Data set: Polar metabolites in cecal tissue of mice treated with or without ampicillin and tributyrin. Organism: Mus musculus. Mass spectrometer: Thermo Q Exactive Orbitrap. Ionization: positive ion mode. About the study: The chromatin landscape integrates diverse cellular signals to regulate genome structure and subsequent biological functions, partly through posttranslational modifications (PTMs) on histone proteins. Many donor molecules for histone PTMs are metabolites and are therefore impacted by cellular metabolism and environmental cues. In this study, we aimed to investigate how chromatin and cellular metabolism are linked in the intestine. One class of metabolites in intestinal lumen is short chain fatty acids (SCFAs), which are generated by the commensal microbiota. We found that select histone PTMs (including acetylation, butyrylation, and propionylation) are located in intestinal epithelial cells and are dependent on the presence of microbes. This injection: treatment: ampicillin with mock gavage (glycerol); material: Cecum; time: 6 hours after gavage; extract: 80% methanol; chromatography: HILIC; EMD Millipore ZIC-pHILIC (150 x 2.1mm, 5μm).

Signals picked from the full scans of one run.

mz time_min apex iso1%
475.297 1.87 6.8e5 30
718.538 1.90 3.3e6 50
720.553 1.90 2.9e6 44
768.555 1.90 1.1e6 55
819.516 1.90 9.7e5 46
701.511 1.90 9.0e5 41
625.519 1.90 7.8e5 42
748.583 1.90 7.4e5 -
385.274 1.93 2.8e6 27
849.506 1.93 3.9e6 59
867.516 1.93 3.0e6 55
440.268 1.93 2.6e6 24
838.558 1.93 2.4e6 48
836.543 1.93 2.0e6 47
627.535 1.93 1.5e6 41
831.495 1.93 1.4e6 52
803.521 1.93 1.1e6 44
821.531 1.93 1.0e6 53
801.506 1.93 9.2e5 51
339.289 1.96 8.0e5 23
337.274 1.96 7.3e5 23
766.561 1.96 5.6e6 44
599.504 1.96 1.6e6 -
792.578 1.96 1.0e6 43
790.560 1.96 6.8e5 42
764.545 1.99 8.4e5 51
612.413 1.99 6.5e5 78
700.466 1.99 6.3e5 70
603.534 2.02 4.3e6 40
600.505 2.02 7.7e5 -
678.452 2.02 7.1e5 85
656.439 2.02 7.1e5 -
634.427 2.02 6.5e5 85
391.284 2.05 8.2e5 27
637.305 2.05 3.2e7 35
621.310 2.05 2.2e7 35
638.337 2.05 2.0e7 37
577.519 2.05 1.7e7 41
663.453 2.05 8.0e6 56
548.301 2.05 5.8e6 39
